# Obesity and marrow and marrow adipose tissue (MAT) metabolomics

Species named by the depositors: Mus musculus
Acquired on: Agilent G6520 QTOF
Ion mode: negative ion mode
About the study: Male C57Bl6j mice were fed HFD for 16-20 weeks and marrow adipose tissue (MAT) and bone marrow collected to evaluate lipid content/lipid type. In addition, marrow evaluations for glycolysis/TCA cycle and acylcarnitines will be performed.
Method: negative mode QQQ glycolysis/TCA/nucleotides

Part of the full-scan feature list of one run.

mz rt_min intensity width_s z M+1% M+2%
434.948 4.44 2.1e3 11 - - -
868.538 4.44 2.0e3 5 - - -
468.861 4.44 1.9e3 11 - - -
566.733 4.44 1.8e3 5 - - -
518.726 4.44 1.8e3 18 - - -
858.576 4.44 1.8e3 12 - - -
508.769 4.44 1.8e3 7 - - -
640.648 4.44 1.7e3 14 - - -
732.652 4.44 1.7e3 8 - - -
760.579 4.44 1.6e3 12 - - -
145.999 4.45 5.0e3 36 - - -
280.896 4.45 4.3e3 29 - - -
368.974 4.45 4.2e3 11 - - -
426.933 4.45 3.0e3 13 - - -
492.906 4.45 2.1e3 14 - - -
410.903 4.45 2.1e3 11 - - -
634.689 4.45 2.0e3 12 - - -
274.926 4.45 1.9e3 16 - - -
798.618 4.45 1.9e3 8 - - -
516.950 4.45 1.7e3 7 - - -
576.726 4.45 1.7e3 13 - - -
404.886 4.45 1.7e3 11 - - -
99.006 4.45 1.6e3 13 - - -
181.009 4.47 6.6e3 24 - - -
427.018 4.47 4.4e3 18 - - -
468.946 4.47 4.1e3 23 - - -
362.898 4.47 3.9e3 40 - - -
450.976 4.47 3.2e3 9 - - -
388.941 4.47 2.9e3 23 - - -
338.855 4.47 2.4e3 54 - - -
276.011 4.47 1.7e3 10 - - -
510.768 4.47 1.6e3 8 - - -
550.949 4.49 2.9e3 9 - - -
306.937 4.49 2.7e3 26 - - -
322.967 4.49 2.7e3 12 - - -
364.896 4.49 2.6e3 39 - - -
446.898 4.49 2.3e3 32 - - -
402.887 4.49 2.2e3 14 - - -
340.852 4.49 2.1e3 59 - - -
422.851 4.49 1.8e3 10 - - -
550.857 4.49 1.8e3 8 - - -
370.871 4.49 1.7e3 4 - - -
263.012 4.50 4.3e3 19 - - -
492.989 4.50 4.1e3 20 - - -
550.947 4.50 2.9e3 24 - - -
509.016 4.50 2.4e3 22 - - -
528.897 4.50 2.2e3 24 - - -
224.934 4.50 2.1e3 25 - - -
460.845 4.50 1.9e3 13 - - -
486.885 4.50 1.8e3 9 - - -
496.890 4.50 1.6e3 9 - - -
402.973 4.52 4.0e3 30 - - -
334.958 4.52 3.8e3 30 - - -
526.904 4.52 2.6e3 30 - - -
551.027 4.52 2.5e3 22 - - -
504.857 4.52 2.4e3 34 - - -
598.654 4.52 2.3e3 8 - - -
574.991 4.52 2.3e3 11 - - -
590.831 4.52 1.9e3 15 - - -
404.968 4.52 1.7e3 16 - - -
574.906 4.52 1.6e3 11 - - -
534.787 4.52 1.6e3 8 - - -
386.943 4.54 6.5e3 25 - - -
320.969 4.54 6.5e3 37 - - -
176.010 4.54 4.7e3 23 - - -
469.027 4.54 4.1e3 24 - - -
131.081 4.54 3.2e3 22 - - -
444.901 4.54 3.1e3 38 - - -
233.002 4.54 2.8e3 17 - - -
502.860 4.54 2.1e3 38 - - -
592.750 4.54 2.0e3 16 - - -
470.941 4.54 1.9e3 17 - - -
672.683 4.54 1.8e3 14 - - -
520.934 4.54 1.7e3 10 - - -
178.007 4.54 1.7e3 12 - - -
584.859 4.54 1.6e3 10 - - -
335.034 4.55 6.0e3 31 - - -
310.917 4.55 4.0e3 38 - - -
172.026 4.55 3.6e3 8 - - -
508.935 4.55 3.2e3 15 - - -
230.064 4.55 3.1e3 18 - - -
108.991 4.55 3.0e3 36 - - -
566.890 4.55 1.8e3 10 - - -
590.752 4.55 1.7e3 22 - - -
896.584 4.55 1.7e3 14 - - -
200.055 4.57 4.9e3 26 - - -
417.035 4.57 4.5e3 27 - - -
296.927 4.57 3.3e3 54 - - -
440.998 4.57 3.3e3 23 - - -
450.964 4.57 3.1e3 8 - - -
358.995 4.57 2.8e3 25 - - -
484.976 4.57 2.5e3 22 - - -
484.891 4.57 2.3e3 18 - - -
394.909 4.57 1.9e3 19 - - -
652.699 4.57 1.8e3 6 - - -
560.817 4.57 1.7e3 19 - - -
253.030 4.59 5.0e3 33 - - -
357.015 4.59 4.3e3 23 - - -
416.957 4.59 3.8e3 30 - - -
422.932 4.59 3.1e3 45 - - -
129.018 4.59 2.8e3 33 - - -
580.956 4.59 2.5e3 7 - - -
502.941 4.59 2.2e3 34 - - -
602.761 4.59 1.9e3 6 - - -
144.967 4.59 1.9e3 32 - - -
87.009 4.59 1.9e3 24 - - -
216.068 4.59 1.9e3 10 - - -
568.885 4.59 1.7e3 10 - - -
168.966 4.60 5.1e3 53 - - -
332.971 4.60 4.5e3 37 - - -
392.918 4.60 3.6e3 34 - - -
656.610 4.60 2.7e3 25 - - -
439.018 4.60 2.6e3 26 - - -
532.973 4.60 2.6e3 15 - - -
522.998 4.60 2.3e3 17 - - -
650.709 4.60 2.2e3 12 - - -
236.021 4.60 2.0e3 17 - - -
312.906 4.60 1.9e3 25 - - -
420.856 4.60 1.8e3 16 - - -
614.973 4.60 1.7e3 11 - - -
608.904 4.60 1.7e3 10 - - -
452.868 4.60 1.7e3 6 - - -
444.984 4.62 4.4e3 29 - - -
111.006 4.62 4.2e3 43 - - -
310.988 4.62 4.1e3 34 - - -
364.974 4.62 3.9e3 32 - - -
446.973 4.62 3.2e3 26 - - -
498.957 4.62 3.0e3 25 - - -
208.956 4.62 2.9e3 36 - - -
190.994 4.62 2.8e3 32 - - -
499.036 4.62 2.7e3 25 - - -
396.899 4.62 2.3e3 10 - - -
450.878 4.62 2.3e3 26 - - -
228.984 4.62 2.0e3 36 - - -
556.992 4.62 1.9e3 22 - - -
496.979 4.62 1.9e3 8 - - -
868.548 4.62 1.9e3 18 - - -
552.940 4.62 1.7e3 8 - - -
389.005 4.62 1.6e3 7 - - -
482.875 4.62 1.6e3 17 - - -
202.044 4.64 4.0e3 30 - - -
228.921 4.64 3.5e3 65 - - -
282.974 4.64 3.1e3 42 - - -
620.772 4.64 1.9e3 8 - - -
534.947 4.64 1.7e3 6 - - -
486.881 4.64 1.7e3 8 - - -
540.833 4.64 1.6e3 22 - - -
392.991 4.65 5.5e3 32 - - -
338.938 4.65 4.9e3 51 - - -
474.919 4.65 2.9e3 28 - - -
426.834 4.65 2.9e3 41 - - -
390.930 4.65 2.9e3 45 - - -
167.043 4.65 2.9e3 19 - - -
252.963 4.65 2.8e3 47 - - -
283.040 4.65 2.5e3 26 - - -
370.943 4.65 2.4e3 51 - - -
526.986 4.65 2.4e3 28 - - -
447.040 4.65 2.0e3 16 - - -
554.759 4.65 1.9e3 17 - - -
496.973 4.65 1.6e3 18 - - -
618.769 4.65 1.6e3 14 - - -
257.075 4.67 4.6e3 19 - - -
293.035 4.67 3.2e3 32 - - -
298.924 4.67 2.4e3 58 - - -
198.975 4.67 2.2e3 50 - - -
422.998 4.67 2.1e3 27 - - -
718.691 4.67 1.9e3 10 - - -
448.888 4.67 1.8e3 25 - - -
250.968 4.69 6.5e3 43 - - -
474.992 4.69 3.4e3 29 - - -
284.884 4.69 3.0e3 69 - - -
414.974 4.69 3.0e3 36 - - -
340.996 4.69 2.8e3 31 - - -
286.954 4.69 2.2e3 7 - - -
283.037 4.69 2.1e3 12 - - -
478.899 4.69 2.1e3 17 - - -
233.003 4.69 2.0e3 9 - - -
532.960 4.69 2.0e3 16 - - -
636.680 4.69 1.8e3 4 - - -
476.910 4.69 1.7e3 15 - - -
586.849 4.69 1.7e3 16 - - -
740.659 4.69 1.7e3 9 - - -
690.678 4.69 1.7e3 9 - - -
508.762 4.69 1.7e3 21 - - -
578.724 4.69 1.6e3 7 - - -
147.990 4.70 4.3e3 43 - - -
394.988 4.70 2.6e3 30 - - -
365.041 4.70 2.5e3 24 - - -
215.041 4.70 2.4e3 12 - - -
542.751 4.70 1.8e3 8 - - -
472.932 4.70 1.7e3 19 - - -
566.895 4.70 1.7e3 12 - - -
505.000 4.70 1.7e3 19 - - -
736.686 4.70 1.6e3 4 - - -
810.556 4.70 1.6e3 10 - - -
258.996 4.72 3.9e3 42 - - -
205.017 4.72 3.5e3 42 - - -
227.065 4.72 3.2e3 22 - - -
656.738 4.72 2.0e3 21 - - -
460.930 4.72 1.9e3 21 - - -
484.880 4.72 1.9e3 23 - - -
622.747 4.72 1.8e3 21 - - -
170.962 4.72 1.8e3 29 - - -
542.835 4.72 1.8e3 9 - - -
400.882 4.72 1.6e3 15 - - -
742.660 4.72 1.6e3 7 - - -
506.848 4.72 1.6e3 23 - - -
450.954 4.73 3.2e3 28 - - -
344.913 4.73 2.6e3 7 - - -
452.948 4.73 2.4e3 36 - - -
588.649 4.73 2.4e3 11 - - -
672.682 4.73 2.3e3 7 - - -
624.680 4.73 2.3e3 16 - - -
249.040 4.73 1.9e3 8 - - -
402.881 4.73 1.8e3 10 - - -
714.691 4.73 1.8e3 13 - - -
538.843 4.73 1.8e3 15 - - -
738.666 4.73 1.8e3 6 - - -
458.842 4.73 1.6e3 8 - - -
115.023 4.75 3.8e3 26 - - -
420.941 4.75 3.3e3 45 - - -
286.881 4.75 3.0e3 57 - - -
308.927 4.75 2.9e3 48 - - -
460.840 4.75 1.9e3 16 - - -
712.567 4.75 1.9e3 9 - - -
710.654 4.75 1.9e3 6 - - -
398.952 4.75 1.9e3 18 - - -
374.913 4.75 1.8e3 27 - - -
562.811 4.75 1.7e3 34 - - -
428.904 4.75 1.7e3 10 - - -
740.639 4.75 1.6e3 6 - - -
340.933 4.77 4.2e3 46 - - -
368.876 4.77 3.5e3 45 - - -
320.868 4.77 2.4e3 10 - - -
684.640 4.77 2.4e3 10 - - -
318.946 4.77 2.4e3 31 - - -
366.887 4.77 2.3e3 53 - - -
566.724 4.77 2.2e3 17 - - -
402.800 4.77 2.2e3 87 - - -
598.787 4.77 1.8e3 18 - - -
428.913 4.77 1.7e3 8 - - -
480.957 4.77 1.7e3 12 - - -
742.644 4.77 1.7e3 8 - - -
556.755 4.77 1.6e3 18 - - -
628.686 4.77 1.6e3 10 - - -
226.925 4.78 5.5e3 60 - - -
604.692 4.78 2.6e3 13 - - -
376.905 4.78 2.5e3 97 - - -
370.867 4.78 2.4e3 36 - - -
260.989 4.78 2.4e3 32 - - -
166.949 4.78 2.2e3 52 - - -
456.850 4.78 2.1e3 43 - - -
532.877 4.78 2.1e3 5 - - -
546.733 4.78 2.0e3 49 - - -
514.805 4.78 1.8e3 18 - - -
592.747 4.78 1.8e3 6 - - -
380.824 4.78 1.7e3 10 - - -
398.892 4.80 2.9e3 56 - - -
602.697 4.80 2.6e3 16 - - -
544.739 4.80 2.2e3 32 - - -
600.786 4.80 2.0e3 14 - - -
770.527 4.80 1.9e3 12 - - -
458.763 4.80 1.8e3 5 - - -
380.919 4.80 1.7e3 10 - - -
794.636 4.80 1.6e3 9 - - -
404.868 4.80 1.6e3 8 - - -
532.677 4.82 2.1e3 49 - - -
704.591 4.82 1.8e3 10 - - -
610.720 4.82 1.7e3 14 - - -
368.950 4.83 3.9e3 36 - - -
426.911 4.83 2.2e3 28 - - -
510.914 4.83 1.9e3 11 - - -
594.643 4.83 1.8e3 23 - - -
606.680 4.83 1.8e3 5 - - -
720.636 4.83 1.7e3 11 - - -
342.843 4.85 2.8e3 50 - - -
766.511 4.85 2.5e3 5 - - -
840.433 4.85 2.1e3 5 - - -
508.921 4.85 2.0e3 11 - - -
436.862 4.85 1.8e3 11 - - -
752.573 4.85 1.8e3 7 - - -
544.825 4.85 1.7e3 7 - - -
494.820 4.87 2.1e3 18 - - -
262.908 4.87 2.0e3 15 - - -
694.612 4.87 2.0e3 7 - - -
492.822 4.87 1.7e3 15 - - -
344.906 4.88 2.8e3 49 - - -
454.857 4.88 1.7e3 27 - - -
322.858 4.90 3.8e3 144 - - -
396.897 4.90 2.7e3 45 - - -
286.946 4.90 2.5e3 47 - - -
316.953 4.90 2.5e3 59 - - -
676.512 4.90 2.4e3 9 - - -
670.679 4.90 2.3e3 14 - - -
486.786 4.90 2.2e3 35 - - -
702.589 4.90 2.1e3 10 - - -
668.684 4.90 2.0e3 8 - - -
704.578 4.90 1.9e3 5 - - -
762.526 4.90 1.9e3 5 - - -
344.840 4.92 3.3e3 80 - - -
724.520 4.92 2.7e3 54 - - -
764.514 4.92 2.6e3 9 - - -
598.627 4.92 2.5e3 12 - - -
346.901 4.92 2.4e3 61 - - -
530.682 4.92 2.4e3 60 - - -
364.975 4.92 2.1e3 11 - - -
712.563 4.92 2.1e3 19 - - -
652.603 4.92 2.0e3 29 - - -
372.768 4.92 1.9e3 55 - - -
664.649 4.92 1.7e3 10 - - -
372.855 4.92 1.7e3 19 - - -
784.483 4.93 3.4e3 11 - - -
648.593 4.93 2.6e3 15 - - -
662.652 4.93 2.4e3 25 - - -
480.891 4.93 2.0e3 14 - - -
830.466 4.93 1.9e3 27 - - -
263.013 4.93 1.8e3 9 - - -
542.741 4.93 1.7e3 17 - - -
428.909 4.93 1.6e3 16 - - -
346.837 4.93 1.6e3 14 - - -
656.600 4.95 3.3e3 16 - - -
344.903 4.95 2.7e3 7 - - -
636.643 4.95 2.4e3 13 - - -
588.641 4.95 2.3e3 6 - - -
772.512 4.95 2.3e3 13 - - -
770.518 4.95 2.1e3 8 - - -
626.681 4.95 1.9e3 15 - - -
716.561 4.95 1.8e3 12 - - -
888.446 4.95 1.7e3 9 - - -
650.585 4.97 2.3e3 7 - - -
428.826 4.97 2.2e3 46 - - -
768.505 4.97 2.2e3 11 - - -
682.637 4.97 2.1e3 10 - - -
714.561 4.97 2.1e3 12 - - -
578.672 4.97 1.8e3 9 - - -
890.434 4.97 1.8e3 23 - - -
774.489 4.98 3.1e3 12 - - -
662.550 4.98 2.9e3 61 - - -
434.723 4.98 2.4e3 90 - - -
576.672 4.98 2.3e3 26 - - -
832.460 4.98 2.0e3 12 - - -
520.712 4.98 2.0e3 12 - - -
488.776 4.98 2.0e3 38 - - -
694.599 4.98 1.8e3 9 - - -
484.792 4.98 1.8e3 53 - - -
404.796 4.98 1.6e3 15 - - -
654.607 5.00 2.9e3 56 - - -
316.889 5.00 2.7e3 63 - - -
646.589 5.00 2.6e3 4 - - -
842.446 5.00 2.4e3 9 - - -
256.933 5.00 2.2e3 38 - - -
652.591 5.00 2.1e3 17 - - -
898.398 5.00 2.0e3 12 - - -
641.556 5.00 1.7e3 27 - - -
644.599 5.00 1.6e3 9 - - -
606.611 5.02 3.6e3 7 - - -
518.717 5.02 2.1e3 49 - - -
704.563 5.02 1.8e3 20 - - -
956.354 5.02 1.7e3 22 - - -
402.969 5.02 1.7e3 9 - - -
776.482 5.03 3.2e3 14 - - -
664.560 5.03 3.1e3 55 - - -
656.591 5.03 3.0e3 13 - - -
726.518 5.03 2.8e3 21 - - -
1032.272 5.03 2.4e3 7 - - -
881.462 5.03 2.4e3 8 - - -
940.349 5.03 2.3e3 8 - - -
612.610 5.03 2.2e3 14 - - -
262.906 5.03 2.0e3 12 - - -
608.599 5.05 4.7e3 61 - - -
776.476 5.05 3.7e3 11 - - -
778.473 5.05 3.6e3 15 - - -
824.434 5.05 3.1e3 9 - - -
971.313 5.05 2.5e3 9 - - -
834.456 5.05 2.2e3 10 - - -
460.760 5.05 2.2e3 59 - - -
592.633 5.05 2.1e3 46 - - -
942.349 5.05 1.8e3 5 - - -
716.552 5.05 1.8e3 8 - - -
669.538 5.05 1.7e3 6 - - -
822.442 5.07 3.1e3 11 - - -
658.579 5.07 3.0e3 16 - - -
772.500 5.07 2.4e3 14 - - -
722.518 5.07 2.3e3 38 - - -
730.510 5.07 2.1e3 11 - - -
602.690 5.07 2.1e3 21 - - -
1114.243 5.07 2.0e3 8 - - -
900.391 5.07 1.7e3 40 1 80 -
708.555 5.07 1.7e3 30 - - -
973.311 5.07 1.6e3 5 - - -
782.474 5.08 3.7e3 62 - - -
660.556 5.08 2.8e3 20 - - -
1001.301 5.08 2.2e3 9 - - -
838.431 5.08 2.1e3 13 - - -
1090.232 5.08 2.0e3 9 - - -
614.642 5.08 1.7e3 8 - - -
490.684 5.10 3.3e3 70 - - -
552.642 5.10 2.9e3 63 - - -
590.634 5.10 2.6e3 39 - - -
614.598 5.10 2.1e3 12 - - -
